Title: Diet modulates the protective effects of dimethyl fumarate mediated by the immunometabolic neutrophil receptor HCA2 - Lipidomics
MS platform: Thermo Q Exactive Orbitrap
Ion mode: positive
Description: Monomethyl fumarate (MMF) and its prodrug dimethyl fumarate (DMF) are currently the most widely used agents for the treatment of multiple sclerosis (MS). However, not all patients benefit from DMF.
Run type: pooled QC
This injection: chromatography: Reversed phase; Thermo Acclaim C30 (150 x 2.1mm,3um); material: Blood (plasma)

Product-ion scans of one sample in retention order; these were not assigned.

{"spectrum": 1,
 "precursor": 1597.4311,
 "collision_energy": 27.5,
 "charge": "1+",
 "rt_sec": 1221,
 "mz": [1519.8118, 973.9793, 636.6085, 549.4919, 508.1927, 505.0496, 471.5948, 354.9079, 284.0775, 191.3676, 138.7372, 121.7768],
 "intensity": [83, 100, 95, 73, 81, 66, 66, 64, 56, 45, 55, 41]}

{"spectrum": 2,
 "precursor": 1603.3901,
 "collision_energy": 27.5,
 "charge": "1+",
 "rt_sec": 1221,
 "mz": [892.6682, 852.7164, 851.7087, 277.2069, 247.2941, 216.7678, 179.1564, 129.1486, 128.9803, 112.6035],
 "intensity": [41, 81, 100, 27, 29, 25, 27, 20, 21, 16]}

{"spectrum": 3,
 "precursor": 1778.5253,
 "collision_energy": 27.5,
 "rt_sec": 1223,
 "mz": [649.5223, 625.5226, 623.5098, 603.5429, 602.5276, 601.5199, 600.5116, 599.5042, 577.5223, 576.5082, 575.5054, 339.2923, 337.2762, 313.2755, 295.2437, 265.2526, 263.2379, 239.2384, 203.1798, 163.1485, 161.1331, 149.1323, 145.1014, 137.1329, 135.1171, 133.1013, 131.0857, 123.1170],
 "intensity": [16, 11, 5, 5, 7, 32, 10, 35, 17, 28, 100, 8, 9, 9, 5, 6, 12, 9, 7, 5, 6, 6, 5, 7, 8, 8, 6, 10]}

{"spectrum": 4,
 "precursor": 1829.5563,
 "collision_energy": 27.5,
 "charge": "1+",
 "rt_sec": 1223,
 "mz": [1754.4901, 651.5388, 650.5301, 649.5229, 627.5372, 625.5178, 604.5404, 603.5375, 602.5228, 601.5202, 600.5104, 599.5030, 576.5097, 575.5076, 339.2921, 337.2741, 265.2531, 263.2379, 203.1797, 163.1484, 161.1330, 159.1177, 149.1328, 147.1168, 145.1013, 135.1165, 133.1014, 131.0853],
 "intensity": [6, 10, 7, 23, 12, 8, 7, 27, 32, 100, 14, 33, 7, 19, 24, 7, 15, 11, 13, 5, 8, 5, 10, 8, 6, 17, 9, 5]}

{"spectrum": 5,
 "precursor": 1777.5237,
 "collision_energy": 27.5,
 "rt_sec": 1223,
 "mz": [1147.8978, 747.2585, 649.5238, 627.5422, 625.5239, 623.5096, 603.5369, 601.5242, 599.5054, 577.5198, 575.5046, 573.4882, 337.2781, 313.2790, 295.2438, 265.2552, 263.2368, 239.2370, 211.1476, 177.1646, 171.1176, 161.1323, 149.1329, 137.1330, 135.1170, 133.1016, 131.0859, 123.1168],
 "intensity": [4, 4, 14, 4, 10, 6, 6, 20, 30, 17, 100, 8, 5, 4, 4, 4, 7, 5, 4, 3, 4, 7, 6, 4, 5, 8, 4, 6]}

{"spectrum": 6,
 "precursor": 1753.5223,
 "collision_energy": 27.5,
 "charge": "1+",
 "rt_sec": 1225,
 "mz": [603.5366, 602.5238, 601.5206, 600.5089, 599.5053, 577.5187, 576.5087, 575.5052, 573.4894, 339.2900, 337.2748, 319.2646, 313.2739, 265.2533, 263.2376, 245.2269, 239.2371, 175.1486, 163.1486, 161.1329, 151.1484, 149.1328, 147.1170, 137.1328, 135.1171, 133.1015, 123.1171, 121.1015],
 "intensity": [5, 36, 96, 31, 100, 5, 26, 77, 7, 6, 7, 5, 4, 7, 20, 7, 3, 5, 5, 5, 4, 7, 5, 5, 10, 5, 10, 10]}

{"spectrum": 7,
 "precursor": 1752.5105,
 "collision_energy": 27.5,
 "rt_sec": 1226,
 "mz": [1163.7758, 624.1682, 623.5085, 601.5226, 599.5070, 577.5217, 575.5018, 573.4874, 551.5083, 463.6725, 434.5406, 313.2740, 307.0273, 263.2348, 252.0580, 236.2554, 167.8531, 161.1328, 147.1168, 145.1014, 131.0852, 124.7728, 123.1165, 121.1001],
 "intensity": [16, 13, 16, 44, 44, 37, 100, 17, 28, 13, 12, 20, 10, 13, 12, 10, 8, 13, 9, 10, 9, 6, 18, 7]}

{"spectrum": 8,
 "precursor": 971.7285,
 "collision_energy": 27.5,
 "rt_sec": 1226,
 "mz": [903.7435, 903.5732, 791.9457, 623.5013, 621.4847, 601.5192, 599.5020, 563.1243, 480.3372, 344.1859, 163.1652, 149.8416, 143.9924, 138.1431, 95.0858, 91.9545, 91.9485, 83.9817, 83.9499],
 "intensity": [100, 6, 4, 15, 9, 10, 5, 4, 4, 3, 3, 3, 3, 3, 3, 6, 7, 3, 3]}

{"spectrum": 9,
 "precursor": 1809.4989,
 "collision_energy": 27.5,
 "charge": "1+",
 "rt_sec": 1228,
 "mz": [955.7759, 954.7640, 953.7593, 929.7582, 928.7474, 927.7470, 905.7571, 904.7446, 903.7440, 878.7282, 877.7327, 672.5098, 671.5027, 650.5273, 649.5211, 647.4995, 646.4912, 625.5176, 624.5081, 623.5010, 621.4874, 601.5228, 600.5029, 599.5018, 597.4891, 578.5195, 575.5087, 351.2303],
 "intensity": [19, 67, 44, 93, 100, 62, 8, 42, 82, 21, 20, 16, 20, 8, 13, 10, 8, 12, 8, 21, 16, 14, 7, 14, 7, 9, 7, 11]}

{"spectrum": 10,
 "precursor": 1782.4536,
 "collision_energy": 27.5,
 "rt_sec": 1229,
 "mz": [953.7554, 927.7442, 901.7361, 877.7275, 671.5061, 649.5198, 645.4903, 628.5458, 627.5364, 625.5232, 623.5074, 604.5360, 603.5312, 602.5246, 601.5186, 600.5079, 599.5046, 597.4869, 577.5200, 576.5085, 575.5050, 351.2311, 265.2533, 263.2372, 149.1325, 135.1167, 133.1011, 123.1166],
 "intensity": [5, 100, 10, 34, 12, 5, 9, 5, 7, 5, 5, 4, 16, 36, 47, 20, 33, 9, 12, 11, 19, 5, 5, 9, 4, 6, 4, 6]}

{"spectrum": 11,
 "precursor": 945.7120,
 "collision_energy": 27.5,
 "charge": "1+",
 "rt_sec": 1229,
 "mz": [877.7297, 835.2137, 621.4884, 599.5040, 597.4844, 575.5038, 204.8489, 133.9745, 109.1014, 99.8549, 95.0858, 91.9536, 91.9474],
 "intensity": [100, 5, 13, 12, 15, 7, 5, 4, 6, 4, 3, 13, 7]}

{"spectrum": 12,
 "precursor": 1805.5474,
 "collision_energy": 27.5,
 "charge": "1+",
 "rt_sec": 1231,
 "mz": [1090.5996, 734.1234, 653.5610, 651.5399, 650.5191, 649.5231, 627.5401, 625.5251, 604.5459, 603.5347, 602.5238, 601.5214, 599.5084, 578.5237, 577.5169, 575.5063, 339.2897, 337.2735, 265.2530, 263.2382, 203.1793, 163.1483, 161.1329, 147.1166, 137.1324, 135.1170, 133.1013, 131.0858],
 "intensity": [11, 10, 13, 24, 13, 14, 29, 20, 14, 47, 19, 100, 57, 28, 40, 70, 30, 12, 29, 17, 11, 14, 13, 14, 11, 15, 15, 13]}

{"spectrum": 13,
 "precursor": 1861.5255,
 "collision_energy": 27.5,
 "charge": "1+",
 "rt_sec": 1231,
 "mz": [1683.6732, 1438.8693, 1323.6047, 1303.8467, 1255.6536, 1125.7219, 1005.7955, 980.7869, 979.7759, 955.7759, 954.7650, 953.7619, 930.7700, 929.7576, 928.7510, 927.7375, 903.7421, 672.5145, 671.5027, 649.0161, 647.5015, 427.2942, 385.5132, 215.9463, 179.1813, 145.1005],
 "intensity": [19, 22, 20, 21, 18, 16, 46, 20, 74, 61, 73, 95, 50, 100, 30, 67, 28, 19, 34, 16, 24, 16, 14, 12, 13, 12]}

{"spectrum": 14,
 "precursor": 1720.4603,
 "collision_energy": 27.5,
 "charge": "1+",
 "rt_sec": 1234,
 "mz": [1035.0406, 930.7698, 929.7565, 904.7452, 903.7463, 878.7331, 877.7327, 866.7377, 865.7346, 840.7273, 839.7148, 621.4850, 353.3727, 252.4879, 225.5269, 169.9475, 158.0744, 136.9577, 136.4298],
 "intensity": [18, 35, 33, 76, 100, 53, 71, 19, 39, 18, 33, 17, 14, 11, 11, 9, 10, 8, 8]}

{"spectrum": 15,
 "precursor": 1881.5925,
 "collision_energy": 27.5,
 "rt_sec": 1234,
 "mz": [1867.6136, 647.3525, 310.8220, 286.7541, 270.9270, 255.6849, 195.7113, 145.3786, 139.2515, 133.6302],
 "intensity": [100, 71, 64, 59, 58, 56, 48, 44, 39, 39]}

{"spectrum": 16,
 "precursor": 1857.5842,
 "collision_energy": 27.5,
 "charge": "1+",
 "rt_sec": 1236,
 "mz": [1582.4384, 870.9510, 651.5401, 629.5545, 627.5394, 603.5378, 601.5214, 382.4296, 357.7432, 339.2892, 304.1691, 234.9142, 217.8622, 195.2141, 157.1012, 145.1011, 143.7682, 135.1171, 133.1013],
 "intensity": [44, 50, 60, 54, 53, 100, 51, 34, 34, 56, 33, 27, 23, 25, 29, 28, 22, 37, 24]}

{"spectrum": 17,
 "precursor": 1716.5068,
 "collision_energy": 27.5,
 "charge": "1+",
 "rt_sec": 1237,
 "mz": [1037.2267, 905.7458, 904.9225, 904.7461, 903.7440, 903.5841, 835.7568, 834.7579, 648.5114, 647.5024, 625.5253, 623.4999, 622.4916, 621.4892, 600.5126, 599.5015, 597.4942, 578.5253, 577.5140, 570.5504, 339.2932, 327.2324, 313.2765],
 "intensity": [2, 2, 3, 68, 100, 2, 8, 16, 6, 13, 2, 2, 3, 7, 3, 11, 2, 4, 7, 3, 2, 2, 2]}

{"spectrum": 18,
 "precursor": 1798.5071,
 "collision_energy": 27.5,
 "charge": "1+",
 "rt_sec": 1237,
 "mz": [1552.2640, 1267.5042, 1125.5673, 930.7553, 929.7608, 917.7541, 903.7521, 892.7482, 891.7520, 819.5868, 647.5067, 427.1081, 325.5981, 219.4051, 212.4595],
 "intensity": [21, 17, 18, 68, 100, 22, 19, 30, 37, 23, 21, 14, 12, 12, 11]}

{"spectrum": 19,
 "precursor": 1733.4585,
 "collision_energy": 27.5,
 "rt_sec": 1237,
 "mz": [1526.5569, 1350.9921, 903.7426, 877.7374, 625.5211, 604.5420, 603.5369, 579.5306, 578.5278, 577.5207, 576.5081, 575.5070, 550.4953, 464.3385, 317.2806, 313.2762, 265.2523, 192.2010, 189.6342, 123.1170, 121.1013],
 "intensity": [20, 17, 47, 37, 15, 55, 33, 18, 24, 22, 76, 100, 30, 16, 13, 18, 16, 10, 10, 8, 12]}

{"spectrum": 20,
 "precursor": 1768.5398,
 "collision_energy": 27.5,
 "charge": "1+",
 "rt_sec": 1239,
 "mz": [1726.7498, 956.7716, 955.7729, 890.0564, 835.7602, 834.7607, 697.0775, 673.5200, 651.5376, 599.5125, 260.2774, 221.2315, 213.2454, 183.4487, 153.8258, 128.9373],
 "intensity": [11, 61, 100, 10, 10, 15, 11, 11, 14, 9, 9, 6, 6, 6, 6, 7]}

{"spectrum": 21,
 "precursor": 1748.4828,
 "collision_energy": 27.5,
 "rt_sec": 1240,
 "mz": [1694.8491, 891.7422, 568.7280, 298.5515, 275.4906, 270.5007, 225.8792, 137.2862, 130.3005, 126.9995, 124.0491, 122.9968],
 "intensity": [100, 90, 76, 50, 51, 51, 45, 38, 34, 35, 34, 36]}

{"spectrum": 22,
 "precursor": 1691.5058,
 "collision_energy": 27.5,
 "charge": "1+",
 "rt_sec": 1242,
 "mz": [881.7462, 880.7469, 879.7433, 835.7610, 834.7565, 625.5174, 624.5082, 623.4990, 604.5372, 603.5398, 602.5284, 601.5255, 600.5057, 599.5027, 598.4910, 597.4864, 593.5362, 592.5287, 578.5236, 577.5167, 576.5100, 575.5040, 571.5530, 570.5474, 545.4538, 523.4753],
 "intensity": [3, 76, 100, 24, 43, 4, 5, 9, 2, 3, 2, 5, 3, 7, 5, 16, 3, 9, 4, 6, 3, 10, 3, 7, 3, 3]}

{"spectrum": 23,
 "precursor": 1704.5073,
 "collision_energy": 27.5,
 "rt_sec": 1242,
 "mz": [1315.2089, 1276.2289, 717.0430, 683.0134, 625.5178, 603.5361, 601.5232, 599.5052, 578.5273, 577.5204, 575.5060, 551.5076, 549.4897, 536.0010, 523.4753, 453.2973, 400.7853, 339.2903, 313.2734, 276.2296, 271.8401, 269.2279, 265.2528, 237.6203, 203.1801, 135.1164, 131.0856, 123.1166],
 "intensity": [10, 11, 10, 12, 10, 27, 33, 14, 21, 100, 49, 12, 54, 9, 28, 11, 8, 15, 17, 7, 8, 8, 24, 8, 9, 9, 7, 11]}

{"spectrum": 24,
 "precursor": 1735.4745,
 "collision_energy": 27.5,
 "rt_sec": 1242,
 "mz": [930.7665, 929.7571, 905.7671, 904.7440, 903.7462, 879.7403, 853.7274, 605.5433, 604.5381, 603.5294, 602.5234, 601.5212, 579.5253, 578.5222, 577.5157, 576.5090, 575.5051, 551.4995, 550.4909, 549.4888, 339.2906, 266.2570, 265.2531, 263.2372, 239.2372, 135.1171, 123.1172, 121.1017],
 "intensity": [17, 26, 11, 18, 29, 25, 12, 30, 65, 92, 100, 68, 34, 71, 92, 80, 57, 14, 22, 13, 10, 11, 20, 12, 10, 15, 12, 16]}

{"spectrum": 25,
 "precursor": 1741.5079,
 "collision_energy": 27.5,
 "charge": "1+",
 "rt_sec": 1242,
 "mz": [929.7560, 908.7657, 907.7723, 906.7618, 905.7583, 883.7578, 882.7607, 881.7480, 880.7499, 879.7570, 840.8439, 625.5212, 624.5108, 600.5041, 599.0152, 585.6537, 521.3706, 373.0756, 176.2559],
 "intensity": [96, 30, 43, 17, 16, 29, 81, 100, 80, 20, 15, 20, 14, 12, 13, 15, 15, 12, 10]}

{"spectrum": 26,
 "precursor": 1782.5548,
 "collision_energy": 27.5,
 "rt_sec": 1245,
 "mz": [652.5427, 651.5366, 627.5425, 625.5202, 604.5381, 603.5367, 602.5280, 601.5206, 578.5233, 577.5210, 576.5072, 575.5053, 339.2920, 337.2761, 313.2780, 295.2438, 269.2281, 265.2531, 263.2386, 247.2429, 239.2380, 203.1800, 149.1328, 145.1016, 137.1323, 135.1171, 133.1013, 123.1169],
 "intensity": [7, 19, 5, 21, 15, 45, 13, 56, 34, 100, 12, 41, 19, 5, 8, 8, 5, 15, 6, 6, 12, 12, 6, 5, 6, 14, 6, 7]}

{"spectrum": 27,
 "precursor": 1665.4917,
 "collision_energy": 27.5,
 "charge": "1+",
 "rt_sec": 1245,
 "mz": [1096.2144, 1002.5361, 940.3057, 930.7462, 854.7326, 853.7289, 834.7562, 778.8348, 740.4114, 599.5009, 597.4910, 592.5336, 575.5057, 571.4739, 570.5494, 549.4948, 545.4626, 318.5852, 251.2553, 241.8461, 149.8755, 123.1166],
 "intensity": [5, 4, 3, 4, 6, 100, 58, 4, 4, 3, 13, 10, 6, 7, 9, 6, 4, 3, 3, 3, 2, 2]}

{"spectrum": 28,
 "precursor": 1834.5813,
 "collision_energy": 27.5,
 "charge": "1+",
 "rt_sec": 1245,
 "mz": [1757.2511, 1095.7061, 947.0983, 841.0208, 651.5371, 629.5500, 604.5413, 603.5364, 602.5250, 601.5217, 577.5225, 458.2417, 339.2906, 337.2756, 293.4363, 265.2526, 234.2227, 227.2020, 191.0295, 163.1463, 161.1330, 157.3719, 145.1012, 135.1169, 133.1011, 131.0858],
 "intensity": [17, 15, 15, 18, 29, 31, 35, 95, 22, 100, 42, 15, 33, 14, 10, 18, 10, 10, 9, 11, 9, 7, 11, 19, 12, 13]}

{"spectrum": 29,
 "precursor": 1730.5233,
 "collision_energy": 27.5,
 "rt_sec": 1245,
 "mz": [810.2915, 603.5317, 601.5197, 577.5202, 575.5051, 551.5084, 549.4935, 462.0070, 342.2406, 313.2759, 295.0219, 265.2529, 242.5274, 239.2377, 219.3149, 215.2020, 210.3401, 204.7829, 165.1638, 162.5188, 136.7445, 123.1171, 121.1007],
 "intensity": [10, 20, 80, 100, 83, 12, 16, 9, 8, 14, 8, 8, 9, 8, 6, 8, 8, 7, 8, 7, 7, 6, 6]}

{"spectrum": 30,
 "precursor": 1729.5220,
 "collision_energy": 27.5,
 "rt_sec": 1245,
 "mz": [1443.1671, 1302.7437, 1234.0612, 1004.0704, 871.4159, 625.5206, 603.5372, 577.5201, 575.5056, 566.6766, 551.5089, 549.4949, 420.3396, 356.0044, 313.2742, 311.6501, 305.2976, 264.7854, 221.8168, 165.6225, 163.1860, 145.8274, 129.8308, 121.1016],
 "intensity": [22, 24, 23, 21, 20, 19, 34, 100, 26, 19, 23, 21, 15, 15, 21, 15, 16, 15, 12, 12, 13, 10, 11, 16]}
